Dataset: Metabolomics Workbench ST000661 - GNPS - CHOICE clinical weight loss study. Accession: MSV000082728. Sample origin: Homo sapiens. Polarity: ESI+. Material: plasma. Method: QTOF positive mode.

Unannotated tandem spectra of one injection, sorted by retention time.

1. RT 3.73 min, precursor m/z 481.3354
57.082 (6) / 147.114 (9) / 149.097 (16) / 195.036 (46) / 253.120 (8) / 277.087 (4) / 294.169 (17) / 295.125 (13) / 300.986 (9) / 309.200 (18) / 313.146 (27) / 327.294 (78) / 337.179 (33) / 351.195 (100) / 365.247 (10) / 369.203 (5) / 407.265 (62) / 421.070 (47) / 421.280 (16) / 425.265 (68) / 463.294 (16)

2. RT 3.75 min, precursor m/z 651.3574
116.967 (2) / 165.032 (5) / 195.035 (21) / 297.116 (2) / 353.187 (13) / 457.369 (1) / 539.243 (3) / 547.298 (3) / 591.301 (2) / 595.291 (23) / 595.321 (2) / 615.168 (2) / 651.354 (100)

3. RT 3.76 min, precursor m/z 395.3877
98.941 (8) / 116.973 (4) / 123.119 (5) / 140.988 (6) / 149.132 (5) / 179.180 (8) / 195.037 (18) / 201.043 (100) / 219.054 (5) / 232.983 (9) / 233.985 (10) / 335.053 (5) / 359.377 (9) / 377.064 (4) / 377.373 (6) / 395.388 (42)

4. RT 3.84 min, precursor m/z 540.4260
153.054 (2) / 540.421 (100)

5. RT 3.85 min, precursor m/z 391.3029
116.969 (12) / 149.023 (100) / 167.034 (13) / 195.036 (26) / 196.039 (8) / 197.041 (16) / 279.163 (6) / 373.077 (5)

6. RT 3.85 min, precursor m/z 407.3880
116.969 (48) / 181.164 (100) / 195.037 (21)

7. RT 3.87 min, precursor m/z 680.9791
116.973 (5) / 195.036 (12) / 353.041 (8) / 450.983 (34) / 468.932 (10) / 486.959 (100) / 486.977 (13) / 621.036 (56) / 626.981 (11) / 627.005 (24) / 680.970 (18)

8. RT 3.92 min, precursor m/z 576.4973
209.155 (4) / 261.220 (6) / 277.223 (5) / 279.231 (44) / 291.231 (4) / 305.244 (5) / 331.260 (4) / 389.339 (4) / 523.449 (8) / 541.458 (17) / 559.471 (100) / 576.490 (89)

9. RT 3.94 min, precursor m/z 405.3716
116.971 (43) / 134.979 (14) / 149.029 (10) / 195.035 (100) / 211.035 (9) / 211.055 (12) / 211.165 (24) / 284.953 (14) / 323.223 (25) / 371.053 (5) / 387.049 (16) / 387.253 (12) / 405.374 (49)

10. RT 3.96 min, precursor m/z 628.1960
207.036 (15) / 223.064 (20) / 266.999 (23) / 281.051 (24) / 297.084 (5) / 341.013 (9) / 341.035 (10) / 355.071 (100) / 355.101 (6) / 371.101 (98) / 429.088 (17) / 429.107 (6) / 445.118 (23) / 611.171 (13) / 628.201 (57)

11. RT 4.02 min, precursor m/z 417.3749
69.067 (11) / 417.374 (100)

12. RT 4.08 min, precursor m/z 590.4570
104.109 (8) / 184.071 (3) / 195.036 (2) / 201.043 (9) / 202.048 (3) / 395.075 (17) / 396.073 (11) / 396.094 (3) / 530.207 (4) / 590.449 (100)

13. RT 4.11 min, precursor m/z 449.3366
59.060 (7) / 59.068 (44) / 170.910 (44) / 195.037 (95) / 255.007 (81) / 330.926 (62) / 346.930 (32) / 388.983 (34) / 431.021 (100)

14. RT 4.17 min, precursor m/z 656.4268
116.977 (9) / 195.035 (68) / 427.356 (3) / 445.371 (10) / 462.176 (14) / 462.376 (3) / 462.398 (35) / 512.060 (15) / 583.237 (20) / 596.419 (8) / 639.315 (78) / 656.423 (100)

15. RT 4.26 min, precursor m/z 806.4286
184.074 (5) / 332.924 (3) / 612.182 (3) / 702.072 (1) / 721.464 (4) / 748.373 (12) / 788.184 (5) / 806.420 (100)

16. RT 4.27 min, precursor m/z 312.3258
118.086 (100) / 312.327 (81)

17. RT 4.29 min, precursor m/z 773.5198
116.972 (8) / 184.073 (78) / 195.036 (18) / 579.453 (89) / 579.466 (100) / 655.278 (12) / 713.381 (31)

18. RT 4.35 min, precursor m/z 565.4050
195.035 (28) / 310.996 (5) / 329.007 (14) / 371.054 (100) / 565.401 (10)

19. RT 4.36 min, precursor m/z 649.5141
125.002 (4) / 184.073 (62) / 185.073 (9) / 185.082 (4) / 186.073 (10) / 283.106 (6) / 301.118 (19) / 315.187 (4) / 621.161 (8) / 649.518 (100)

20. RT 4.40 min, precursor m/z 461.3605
149.062 (6) / 151.084 (5) / 153.053 (9) / 155.067 (7) / 177.052 (12) / 195.031 (4) / 419.351 (100) / 443.356 (42) / 461.367 (62)

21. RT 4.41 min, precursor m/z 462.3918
149.065 (7) / 151.074 (4) / 151.085 (4) / 165.090 (20) / 177.047 (6) / 178.089 (6) / 189.089 (8) / 203.102 (15) / 231.143 (7) / 341.030 (24) / 419.346 (7) / 420.355 (46) / 427.352 (9) / 427.373 (9) / 429.089 (22) / 444.381 (100) / 445.123 (21) / 462.393 (95)

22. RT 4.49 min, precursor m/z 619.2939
223.053 (5) / 277.100 (13) / 328.191 (2) / 442.990 (4) / 451.107 (2) / 507.162 (25) / 507.206 (2) / 537.056 (3) / 555.033 (1) / 558.933 (4) / 560.172 (4) / 563.215 (4) / 563.234 (10) / 586.283 (4) / 601.004 (1) / 619.294 (100)

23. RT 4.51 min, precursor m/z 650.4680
86.097 (2) / 184.075 (55) / 202.070 (4) / 220.084 (11) / 255.109 (3) / 256.121 (3) / 332.128 (2) / 410.132 (3) / 605.300 (2) / 632.160 (8) / 632.260 (4) / 650.475 (100)

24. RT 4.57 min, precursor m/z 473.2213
147.020 (13) / 147.116 (4) / 165.030 (5) / 229.002 (4) / 305.033 (5) / 361.096 (10) / 417.158 (100) / 473.220 (40)

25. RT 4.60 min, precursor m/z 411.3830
109.102 (25) / 127.114 (6) / 217.017 (100) / 393.372 (4) / 411.383 (21)

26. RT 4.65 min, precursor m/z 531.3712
59.063 (15) / 59.068 (11) / 531.370 (100)

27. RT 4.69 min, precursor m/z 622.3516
215.142 (6) / 216.146 (5) / 223.052 (22) / 224.055 (13) / 271.206 (10) / 272.209 (13) / 279.115 (19) / 280.118 (16) / 335.177 (15) / 336.181 (19) / 397.060 (5) / 398.063 (7) / 433.154 (8) / 434.157 (14) / 453.123 (20) / 454.127 (33) / 509.186 (43) / 510.189 (100) / 565.248 (15) / 566.251 (65) / 620.346 (6)

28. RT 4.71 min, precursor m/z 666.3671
509.183 (12) / 565.248 (9) / 621.310 (100) / 666.368 (93)

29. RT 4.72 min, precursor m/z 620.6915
223.054 (15) / 271.205 (11) / 279.116 (18) / 335.179 (26) / 397.074 (5) / 415.141 (4) / 433.154 (11) / 453.126 (31) / 509.187 (100) / 565.251 (77)

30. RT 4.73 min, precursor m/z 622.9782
215.143 (4) / 223.052 (23) / 224.055 (12) / 241.062 (4) / 271.206 (9) / 272.209 (13) / 279.115 (15) / 280.119 (15) / 335.176 (11) / 336.181 (14) / 397.060 (6) / 433.156 (7) / 434.159 (11) / 453.124 (13) / 454.130 (25) / 509.187 (32) / 510.190 (100) / 511.194 (6) / 565.253 (13) / 566.251 (73) / 567.258 (7)

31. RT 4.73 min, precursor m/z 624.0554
205.040 (7) / 223.053 (15) / 224.055 (16) / 271.207 (9) / 272.209 (8) / 273.211 (12) / 279.116 (12) / 280.117 (11) / 281.117 (8) / 335.180 (8) / 336.180 (8) / 337.185 (13) / 434.171 (16) / 454.124 (8) / 455.128 (11) / 510.188 (53) / 511.192 (100) / 512.206 (7) / 566.258 (7) / 567.251 (70) / 568.258 (16) / 621.353 (7)

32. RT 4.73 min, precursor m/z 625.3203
223.050 (6) / 224.051 (4) / 225.061 (4) / 271.206 (4) / 279.115 (5) / 335.178 (3) / 453.123 (7) / 455.129 (3) / 456.133 (5) / 457.135 (6) / 509.182 (20) / 512.196 (10) / 513.195 (16) / 565.251 (71) / 568.252 (6) / 569.259 (14) / 625.322 (100)

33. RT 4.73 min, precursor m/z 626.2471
223.047 (12) / 509.186 (4) / 510.181 (20) / 513.188 (16) / 565.250 (57) / 565.276 (13) / 566.254 (100) / 569.261 (34)

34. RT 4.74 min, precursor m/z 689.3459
69.048 (29) / 644.279 (3) / 644.298 (16) / 644.344 (5) / 689.347 (100)

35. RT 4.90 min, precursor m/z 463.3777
57.077 (4) / 137.131 (45) / 195.036 (65) / 403.356 (78) / 445.371 (59) / 463.374 (100)

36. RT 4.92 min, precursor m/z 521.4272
59.064 (15) / 147.023 (9) / 195.034 (21) / 228.997 (20) / 417.166 (100) / 479.202 (16) / 521.428 (66)

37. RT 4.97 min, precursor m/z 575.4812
540.456 (4) / 557.451 (5) / 558.464 (100) / 575.475 (71)

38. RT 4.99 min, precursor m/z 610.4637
165.091 (39) / 221.082 (5) / 355.071 (19) / 416.210 (13) / 431.393 (100) / 432.355 (5) / 593.449 (16) / 610.463 (60)

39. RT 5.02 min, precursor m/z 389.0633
116.969 (41) / 134.978 (4) / 195.036 (100) / 371.055 (15)

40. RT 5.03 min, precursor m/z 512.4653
85.032 (10) / 95.094 (4) / 121.103 (1) / 141.052 (4) / 375.344 (16) / 379.358 (18) / 407.354 (4) / 435.331 (9) / 435.364 (7) / 512.463 (100)

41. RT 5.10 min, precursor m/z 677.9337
125.000 (5) / 184.073 (100) / 185.076 (36) / 186.079 (15)

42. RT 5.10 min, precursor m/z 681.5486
184.074 (3) / 223.051 (2) / 271.208 (2) / 279.109 (2) / 335.177 (3) / 377.098 (1) / 387.182 (2) / 453.113 (1) / 453.131 (3) / 468.484 (4) / 474.470 (5) / 492.479 (3) / 498.483 (23) / 509.183 (10) / 565.243 (5) / 621.041 (2) / 621.311 (31) / 622.475 (32) / 622.533 (2) / 639.315 (4) / 639.334 (2) / 681.551 (100)

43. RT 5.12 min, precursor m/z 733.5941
184.072 (35) / 675.542 (100) / 733.596 (15)

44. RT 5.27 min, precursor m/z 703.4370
184.073 (100) / 185.076 (26) / 186.079 (11) / 685.560 (5)

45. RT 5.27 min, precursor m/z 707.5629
494.487 (5) / 500.493 (3) / 518.490 (1) / 524.503 (16) / 648.494 (28) / 707.567 (100)

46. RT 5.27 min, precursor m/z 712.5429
184.073 (9) / 500.488 (8) / 518.485 (6) / 518.506 (26) / 524.507 (4) / 529.489 (2) / 648.495 (23) / 701.558 (32) / 712.536 (100)

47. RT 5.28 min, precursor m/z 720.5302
86.101 (1) / 184.073 (2) / 262.251 (3) / 280.261 (4) / 346.012 (1) / 370.255 (1) / 461.783 (3) / 500.483 (14) / 518.497 (10) / 650.422 (2) / 654.420 (2) / 680.444 (5) / 690.999 (8) / 718.246 (3) / 720.533 (100)

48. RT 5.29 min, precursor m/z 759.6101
184.073 (36) / 701.560 (100)

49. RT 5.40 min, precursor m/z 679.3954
59.064 (16) / 59.077 (2) / 184.072 (8) / 185.074 (4) / 427.023 (2) / 468.130 (2) / 621.341 (7) / 679.396 (100)

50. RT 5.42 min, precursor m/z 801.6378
146.982 (5) / 184.074 (22) / 596.475 (11) / 617.455 (13) / 618.456 (88) / 741.448 (8) / 742.447 (100)

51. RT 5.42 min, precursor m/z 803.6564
146.982 (5) / 184.073 (35) / 598.488 (9) / 618.460 (4) / 619.470 (13) / 620.472 (60) / 743.469 (12) / 744.465 (84) / 800.974 (4) / 801.128 (4) / 803.662 (100)

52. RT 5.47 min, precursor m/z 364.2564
86.098 (5) / 162.952 (45) / 250.255 (28) / 355.256 (33) / 364.256 (100)

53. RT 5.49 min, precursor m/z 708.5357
184.075 (2) / 280.262 (2) / 455.793 (2) / 488.479 (9) / 506.491 (11) / 525.503 (1) / 649.502 (1) / 668.442 (4) / 678.985 (6) / 679.021 (1) / 708.538 (100)

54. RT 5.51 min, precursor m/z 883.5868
184.072 (24) / 619.470 (5) / 689.558 (100) / 883.587 (31)

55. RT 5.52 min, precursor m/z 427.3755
71.084 (17) / 146.875 (12) / 149.097 (12) / 165.091 (57) / 185.119 (100) / 191.105 (5) / 195.036 (19) / 232.997 (15) / 315.246 (18) / 344.223 (12) / 367.069 (13)

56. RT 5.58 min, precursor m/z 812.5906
184.074 (24) / 502.325 (6) / 717.440 (5) / 752.514 (17) / 754.538 (100)

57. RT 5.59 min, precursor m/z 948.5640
184.074 (11) / 754.538 (100) / 948.559 (34)

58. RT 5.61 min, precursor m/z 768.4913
86.104 (1) / 162.959 (3) / 184.073 (23) / 185.098 (1) / 310.307 (3) / 547.475 (2) / 548.480 (1) / 707.201 (1) / 709.417 (19) / 753.528 (3) / 766.127 (3) / 768.493 (100)

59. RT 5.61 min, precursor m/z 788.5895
184.073 (18) / 730.537 (100) / 788.591 (27)

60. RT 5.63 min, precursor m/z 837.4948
569.453 (13) / 596.467 (5) / 643.282 (7) / 693.441 (4) / 693.456 (5) / 752.517 (55) / 779.544 (11) / 837.492 (100)

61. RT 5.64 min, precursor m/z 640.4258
165.090 (20) / 195.035 (100) / 429.369 (62) / 622.244 (20) / 640.431 (31)

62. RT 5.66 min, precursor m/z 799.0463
125.000 (6) / 184.073 (100) / 217.014 (5) / 411.045 (24) / 494.332 (4) / 587.055 (24) / 605.104 (5) / 756.553 (11) / 756.576 (5) / 781.109 (8) / 799.035 (7)

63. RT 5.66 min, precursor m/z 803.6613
219.175 (100) / 220.178 (81) / 221.180 (21) / 620.472 (6) / 744.465 (5) / 786.532 (31)
